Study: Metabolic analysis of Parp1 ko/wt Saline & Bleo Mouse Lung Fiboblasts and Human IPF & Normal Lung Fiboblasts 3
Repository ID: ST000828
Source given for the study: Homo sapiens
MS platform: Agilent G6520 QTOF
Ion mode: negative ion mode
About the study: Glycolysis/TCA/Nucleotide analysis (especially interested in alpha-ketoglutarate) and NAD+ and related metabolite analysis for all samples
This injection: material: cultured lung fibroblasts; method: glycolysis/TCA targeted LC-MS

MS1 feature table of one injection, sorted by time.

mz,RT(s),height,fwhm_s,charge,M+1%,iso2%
557.320,133,8.5e2,8,-,-,-
435.273,133,7.7e2,21,-,-,-
207.070,134,1.8e3,27,-,-,-
229.081,134,1.7e3,6,-,-,-
491.344,134,9.4e2,19,-,-,-
254.222,134,7.8e2,10,-,-,-
734.650,135,3.0e3,9,-,-,-
440.307,135,2.4e3,21,-,-,-
733.602,135,1.9e3,9,-,-,-
639.558,135,1.5e3,7,-,-,-
466.324,135,1.5e3,26,-,-,-
371.065,135,1.3e3,24,-,-,-
627.712,135,1.3e3,10,-,-,-
603.351,135,1.1e3,11,-,-,-
267.113,135,1.1e3,10,-,-,-
205.159,135,1.1e3,20,-,-,-
691.582,135,1.1e3,4,-,-,-
515.349,135,9.7e2,17,-,-,-
491.335,135,8.3e2,9,-,-,-
185.111,136,2.7e3,26,-,-,-
134.046,136,1.8e3,24,-,-,-
829.662,136,1.3e3,5,-,-,-
475.342,136,1.2e3,8,-,-,-
616.546,136,1.0e3,7,-,-,-
780.031,136,9.4e2,11,-,-,-
406.231,136,9.2e2,7,-,-,-
447.193,137,1.4e3,21,-,-,-
697.625,137,1.3e3,7,-,-,-
356.101,137,1.1e3,18,-,-,-
812.538,137,9.3e2,6,-,-,-
663.639,138,2.0e3,8,-,-,-
163.063,138,1.1e3,18,-,-,-
351.224,138,9.5e2,8,-,-,-
225.025,139,2.6e3,26,-,-,-
405.228,139,2.2e3,26,-,-,-
690.590,139,2.0e3,11,-,-,-
151.053,139,1.7e3,13,-,-,-
171.137,140,1.5e3,16,-,-,-
296.080,140,9.2e2,10,-,-,-
383.221,141,3.1e3,23,1,32,-
170.027,141,1.4e3,16,-,-,-
219.174,141,1.3e3,21,-,-,-
299.033,141,1.1e3,15,-,-,-
93.033,142,2.0e3,12,-,-,-
475.337,142,1.0e3,6,-,-,-
135.045,142,9.3e2,16,-,-,-
165.978,143,1.9e3,8,-,-,-
444.248,143,1.1e3,27,-,-,-
796.016,143,1.0e3,13,-,-,-
298.047,144,1.7e3,24,-,-,-
674.579,144,1.4e3,11,-,-,-
105.035,144,1.2e3,13,-,-,-
849.652,144,1.2e3,10,-,-,-
316.074,144,9.9e2,8,-,-,-
736.537,144,9.7e2,12,-,-,-
215.032,145,3.0e3,15,-,-,-
339.228,145,8.4e2,18,-,-,-
1036.069,145,7.7e2,41,-,-,-
256.058,145,7.5e2,11,-,-,-
449.176,146,1.8e3,14,-,-,-
423.139,146,1.7e3,16,1,32,-
217.025,146,1.5e3,8,-,-,-
441.274,146,1.5e3,9,-,-,-
635.482,146,1.1e3,10,-,-,-
663.507,146,1.0e3,16,1,57,-
735.539,146,9.7e2,12,-,-,-
602.656,146,9.4e2,11,-,-,-
603.666,146,8.1e2,10,-,-,-
590.493,147,2.4e3,12,-,-,-
414.249,147,2.4e3,10,-,-,-
978.975,147,1.2e3,66,-,-,-
201.034,147,1.1e3,6,-,-,-
645.128,147,1.1e3,12,-,-,-
558.466,147,1.0e3,14,1,58,-
1034.986,147,8.7e2,33,-,-,-
362.281,147,7.9e2,10,-,-,-
606.475,148,1.6e3,8,-,-,-
231.046,148,1.5e3,13,-,-,-
152.931,148,1.4e3,18,-,-,-
128.034,148,1.4e3,21,-,-,-
183.004,148,1.0e3,16,-,-,-
640.544,148,8.0e2,9,-,-,-
723.500,148,7.6e2,8,-,-,-
616.519,148,7.4e2,8,-,-,-
598.498,149,2.9e3,7,-,-,-
389.248,149,2.2e3,7,-,-,-
417.263,149,9.6e2,8,-,-,-
275.135,149,9.3e2,9,-,-,-
134.893,149,8.3e2,7,-,-,-
551.326,149,7.6e2,5,-,-,-
388.830,149,7.5e2,9,-,-,-
676.482,150,2.0e3,6,-,-,-
796.023,150,1.8e3,33,-,-,-
719.147,150,1.4e3,12,1,64,-
593.977,150,1.4e3,25,-,-,-
176.989,150,1.3e3,16,-,-,-
661.492,150,1.1e3,10,-,-,-
577.341,150,1.0e3,11,-,-,-
796.168,150,8.9e2,9,-,-,-
647.126,150,8.7e2,11,-,-,-
451.171,150,8.0e2,12,-,-,-
709.940,150,7.4e2,55,-,-,-
882.996,150,7.4e2,14,-,-,-
393.265,151,2.8e3,14,1,26,-
691.974,151,2.3e3,42,1,26,85
439.255,151,2.1e3,8,-,-,-
422.144,151,1.5e3,14,-,-,-
511.247,151,1.4e3,14,-,-,-
603.958,151,1.3e3,31,-,-,-
867.184,151,9.8e2,13,1,81,99
994.027,151,8.8e2,108,-,-,-
277.056,151,8.7e2,8,-,-,-
424.790,151,7.1e2,9,-,-,-
755.982,152,3.1e3,19,-,-,-
1005.969,152,2.9e3,26,-,-,-
150.933,152,2.0e3,21,-,-,-
483.223,152,2.0e3,15,-,-,-
1007.998,152,1.9e3,22,-,-,-
884.006,152,1.4e3,18,-,-,-
757.975,152,1.3e3,26,-,-,-
390.828,152,9.4e2,9,-,-,-
201.040,152,7.8e2,9,-,-,-
503.965,152,7.3e2,11,-,-,-
1010.021,152,7.2e2,28,-,-,-
151.049,153,2.7e3,13,-,-,-
261.060,153,2.5e3,11,-,-,-
357.930,153,1.6e3,20,-,-,-
793.166,153,1.5e3,13,-,-,-
795.168,153,1.3e3,12,-,-,-
999.017,153,1.3e3,32,-,-,-
469.942,153,1.0e3,25,-,-,-
840.007,153,9.9e2,15,-,-,-
481.961,153,9.9e2,20,-,-,-
962.994,153,8.6e2,10,-,-,-
870.184,153,7.8e2,11,-,-,-
646.125,153,7.2e2,9,-,-,-
721.146,154,1.4e3,12,1,58,34
116.928,155,3.1e3,12,-,-,-
401.114,155,1.1e3,4,-,-,-
1006.977,155,9.9e2,34,-,-,-
797.550,156,2.7e3,10,-,-,-
241.012,156,2.1e3,11,-,-,-
528.288,156,2.0e3,8,-,-,-
129.019,156,1.9e3,7,-,-,-
205.035,156,1.7e3,12,-,-,-
334.055,156,1.4e3,12,-,-,-
823.584,156,1.0e3,17,-,-,-
295.074,157,2.5e3,6,-,-,-
1046.007,157,1.4e3,38,-,-,-
334.058,157,1.4e3,9,-,-,-
264.160,157,1.4e3,7,-,-,-
443.246,157,1.4e3,5,-,-,-
383.221,157,1.0e3,9,-,-,-
828.988,157,1.0e3,25,-,-,-
858.977,157,8.9e2,30,-,-,-
704.591,158,2.7e3,13,-,-,-
864.575,158,2.6e3,8,1,55,-
335.128,158,1.7e3,12,-,-,-
233.153,158,1.6e3,7,-,-,-
626.345,158,1.2e3,7,1,60,-
105.034,158,1.1e3,8,-,-,-
540.339,158,1.1e3,5,-,-,-
253.218,158,9.5e2,6,-,-,-
296.081,159,2.2e3,12,-,-,-
610.539,159,2.0e3,19,-,-,-
828.590,159,1.9e3,13,-,-,-
241.086,159,1.9e3,9,-,-,-
227.070,159,1.8e3,7,-,-,-
211.077,159,1.6e3,8,-,-,-
838.548,159,1.4e3,6,1,58,-
508.338,159,1.3e3,6,-,-,-
824.584,159,1.2e3,7,-,-,-
867.595,159,1.2e3,7,-,-,-
150.003,159,1.1e3,10,-,-,-
603.343,159,1.1e3,12,-,-,-
635.450,159,1.1e3,5,-,-,-
305.115,159,7.1e2,17,-,-,-
758.526,160,3.1e3,13,-,-,-
868.605,160,2.5e3,7,-,-,-
847.635,160,2.4e3,23,-,-,-
135.045,160,2.3e3,13,-,-,-
759.551,160,2.1e3,5,-,-,-
845.618,160,2.0e3,6,-,-,-
810.522,160,1.7e3,6,1,65,-
870.643,160,1.3e3,9,-,-,-
646.612,160,1.3e3,21,1,55,-
834.518,160,1.0e3,7,-,-,-
852.610,160,7.1e2,5,-,-,-
871.687,161,2.8e3,45,1,60,33
365.139,161,2.6e3,13,1,29,-
812.526,161,2.0e3,9,1,48,-
848.620,161,1.6e3,11,1,63,60
329.247,161,1.6e3,15,-,-,-
796.016,161,1.2e3,34,-,-,-
832.615,161,8.0e2,8,-,-,-
785.512,161,8.0e2,7,-,-,-
829.590,162,1.2e3,13,-,-,-
830.593,162,1.1e3,25,-,-,-
874.660,162,7.5e2,9,-,-,-
1176.235,163,2.2e3,18,1,33,-
797.568,163,2.0e3,16,-,-,-
784.521,163,1.1e3,5,-,-,-
304.235,163,1.1e3,16,-,-,-
908.057,163,1.0e3,9,-,-,-
305.021,163,9.0e2,13,-,-,-
253.214,165,8.8e2,7,-,-,-
347.011,165,7.4e2,12,-,-,-
624.556,165,7.4e2,30,-,-,-
694.480,166,2.6e3,13,-,-,-
780.032,166,1.1e3,10,-,-,-
627.521,166,1.1e3,9,-,-,-
1040.654,166,9.6e2,9,-,-,-
846.638,167,2.6e3,14,-,-,-
807.594,167,2.1e3,25,-,-,-
680.590,167,1.9e3,18,-,-,-
756.563,167,1.7e3,11,-,-,-
710.486,167,1.5e3,16,1,55,-
331.262,167,1.0e3,18,-,-,-
697.504,167,8.7e2,11,-,-,-
1036.632,167,8.2e2,7,1,77,102
395.149,168,3.0e3,13,1,33,-
808.561,168,2.8e3,13,1,50,100
708.495,168,2.7e3,14,-,-,-
719.505,168,2.3e3,9,-,-,-
709.650,168,1.6e3,33,1,42,-
670.479,168,8.3e2,13,1,49,-
657.564,168,8.0e2,13,-,-,-
1012.626,169,1.4e3,9,1,82,-
695.482,169,1.3e3,16,-,-,-
223.076,169,8.1e2,13,-,-,-
415.305,169,7.4e2,19,-,-,-
828.981,169,7.2e2,5,-,-,-
696.495,170,1.8e3,15,1,41,-
783.547,170,1.4e3,6,-,-,-
271.095,170,1.2e3,10,-,-,-
628.537,170,1.0e3,29,-,-,-
305.244,170,7.6e2,10,-,-,-
686.485,171,2.2e3,13,-,-,-
325.085,171,1.7e3,15,-,-,-
784.538,171,1.5e3,8,-,-,-
757.577,171,1.1e3,9,-,-,-
271.100,171,1.1e3,15,-,-,-
826.565,171,8.6e2,7,-,-,-
253.218,171,7.8e2,6,-,-,-
679.514,172,1.3e3,14,-,-,-
811.557,172,1.2e3,11,-,-,-
679.523,173,1.3e3,15,-,-,-
869.652,173,1.1e3,6,-,-,-
112.024,173,7.5e2,7,-,-,-
629.505,173,7.4e2,13,-,-,-
691.507,174,1.4e3,19,1,30,-
848.630,175,1.6e3,15,-,-,-
676.513,175,9.8e2,12,-,-,-
261.058,175,8.4e2,6,-,-,-
254.094,175,8.3e2,11,-,-,-
784.564,175,8.1e2,14,-,-,-
304.063,176,2.7e3,29,-,-,-
183.067,176,1.1e3,21,-,-,-
183.004,176,9.1e2,39,-,-,-
165.045,176,7.4e2,9,-,-,-
845.646,177,1.5e3,16,-,-,-
303.071,178,1.6e3,20,-,-,-
715.972,178,1.5e3,21,-,-,-
1062.017,178,1.1e3,69,-,-,-
305.015,178,9.0e2,11,-,-,-
171.100,178,7.3e2,44,-,-,-
305.061,178,7.2e2,5,-,-,-
172.957,179,1.4e3,40,-,-,-
216.033,179,9.6e2,6,-,-,-
832.590,179,7.4e2,10,-,-,-
756.579,180,2.8e3,46,-,-,-
425.159,180,1.8e3,15,-,-,-
732.514,180,1.4e3,17,-,-,-
787.532,180,8.6e2,19,-,-,-
111.019,181,2.3e3,25,-,-,-
873.698,181,1.4e3,33,-,-,-
556.325,181,9.7e2,13,-,-,-
112.021,181,9.2e2,16,-,-,-
659.512,181,8.8e2,7,-,-,-
731.542,182,2.3e3,17,-,-,-
355.098,182,8.2e2,14,-,-,-
154.946,182,7.7e2,21,-,-,-
848.593,183,1.0e3,15,-,-,-
480.313,183,9.5e2,10,-,-,-
193.068,184,3.2e3,35,-,-,-
583.377,184,9.2e2,17,-,-,-
241.217,185,1.4e3,44,-,-,-
564.401,185,1.1e3,17,-,-,-
679.514,185,7.1e2,6,-,-,-
847.587,186,1.6e3,8,-,-,-
531.300,186,7.3e2,17,-,-,-
846.630,187,1.8e3,8,-,-,-
757.576,187,1.4e3,11,-,-,-
174.992,187,1.0e3,48,-,-,-
757.560,188,1.5e3,12,-,-,-
809.560,188,8.1e2,8,-,-,-
689.501,189,2.9e3,22,-,-,-
805.568,189,1.6e3,8,-,-,-
135.048,189,1.1e3,18,-,-,-
532.298,189,9.7e2,16,-,-,-
711.501,190,2.7e3,19,-,-,-
707.494,190,1.7e3,21,-,-,-
782.581,190,1.4e3,16,-,-,-
492.342,190,1.1e3,19,-,-,-
826.582,190,7.9e2,29,1,62,-
586.489,190,7.1e2,7,-,-,-
299.001,190,7.1e2,11,-,-,-
115.075,191,1.8e3,72,-,-,-
709.642,191,1.2e3,10,-,-,-
669.449,191,9.1e2,11,1,63,-
200.056,191,9.0e2,35,-,-,-
244.064,192,2.4e3,29,-,-,-
163.061,192,1.1e3,37,-,-,-
917.552,192,1.1e3,13,1,72,-
663.489,192,1.0e3,6,-,-,-
303.075,192,9.8e2,5,-,-,-
695.473,194,1.1e3,19,-,-,-
181.068,194,1.1e3,10,-,-,-
657.458,194,9.0e2,15,-,-,-
508.346,194,7.7e2,15,-,-,-
110.024,195,8.3e2,26,-,-,-
558.332,195,7.7e2,8,-,-,-
528.305,197,2.3e3,13,1,35,-
305.019,197,9.4e2,6,-,-,-
826.569,197,9.3e2,12,-,-,-
773.782,197,8.6e2,5,-,-,-
631.456,197,7.8e2,6,-,-,-
526.289,198,3.0e3,8,-,-,-
327.110,198,1.3e3,7,-,-,-
303.073,198,1.1e3,9,-,-,-
176.988,198,8.7e2,39,-,-,-
450.299,198,8.4e2,6,-,-,-
460.281,198,7.9e2,14,-,-,-
999.025,198,7.3e2,8,-,-,-
526.292,199,3.1e3,14,-,-,-
816.568,199,2.0e3,20,-,-,-
473.282,199,1.3e3,13,-,-,-
304.066,199,1.1e3,11,-,-,-
846.618,199,9.3e2,7,-,-,-
600.459,199,8.7e2,11,-,-,-
821.784,199,8.4e2,6,-,-,-
208.071,199,8.2e2,34,-,-,-
1045.996,199,7.6e2,7,-,-,-
151.057,200,1.8e3,38,-,-,-
327.115,200,9.6e2,11,-,-,-
614.459,200,7.7e2,7,-,-,-
502.290,201,1.7e3,15,-,-,-
807.522,201,1.4e3,6,-,-,-
630.477,201,1.1e3,19,-,-,-
631.444,201,7.3e2,7,-,-,-
561.436,202,1.6e3,17,-,-,-
223.081,202,1.4e3,37,-,-,-
586.456,202,1.1e3,15,-,-,-
527.296,202,1.1e3,14,-,-,-
632.486,203,1.8e3,20,-,-,-
493.334,203,1.0e3,12,-,-,-
176.091,203,9.2e2,43,-,-,-
677.501,204,1.9e3,11,-,-,-
620.472,204,1.7e3,22,1,35,-
634.462,204,1.5e3,18,-,-,-
783.531,204,1.2e3,7,-,-,-
840.557,204,1.1e3,11,-,-,-
572.452,205,9.8e2,14,-,-,-
347.010,205,8.9e2,35,-,-,-
476.277,206,2.9e3,14,-,-,-
477.298,206,2.6e3,14,-,-,-
335.225,206,1.0e3,17,-,-,-
784.536,206,9.8e2,20,-,-,-
709.371,206,8.7e2,12,-,-,-
161.044,206,8.7e2,28,-,-,-
176.989,206,8.2e2,12,-,-,-
305.019,206,8.2e2,27,-,-,-
347.007,207,8.2e2,9,-,-,-
825.561,208,1.6e3,39,-,-,-
424.232,208,1.1e3,13,-,-,-
644.010,208,1.1e3,10,1,54,73
381.236,208,9.5e2,11,-,-,-
826.575,208,9.1e2,12,-,-,-
158.120,208,7.8e2,24,-,-,-
321.209,209,1.6e3,17,-,-,-
807.517,209,1.4e3,7,-,-,-
809.530,209,1.1e3,17,-,-,-
807.597,209,8.8e2,11,-,-,-
709.646,209,8.1e2,12,-,-,-
808.530,209,8.1e2,6,-,-,-
491.316,209,7.4e2,16,-,-,-
1034.986,209,7.4e2,14,-,-,-
307.193,210,1.8e3,16,-,-,-
284.265,210,1.0e3,23,-,-,-
474.362,210,9.9e2,17,-,-,-
607.459,210,9.3e2,16,-,-,-
888.620,210,7.5e2,18,-,-,-
801.559,211,2.1e3,34,-,-,-
781.536,211,1.6e3,16,-,-,-
337.206,211,1.0e3,13,-,-,-
577.440,211,8.1e2,16,-,-,-
381.229,211,7.9e2,7,-,-,-
757.979,211,7.6e2,38,-,-,-
223.078,212,1.0e3,12,-,-,-
758.556,212,7.4e2,19,-,-,-
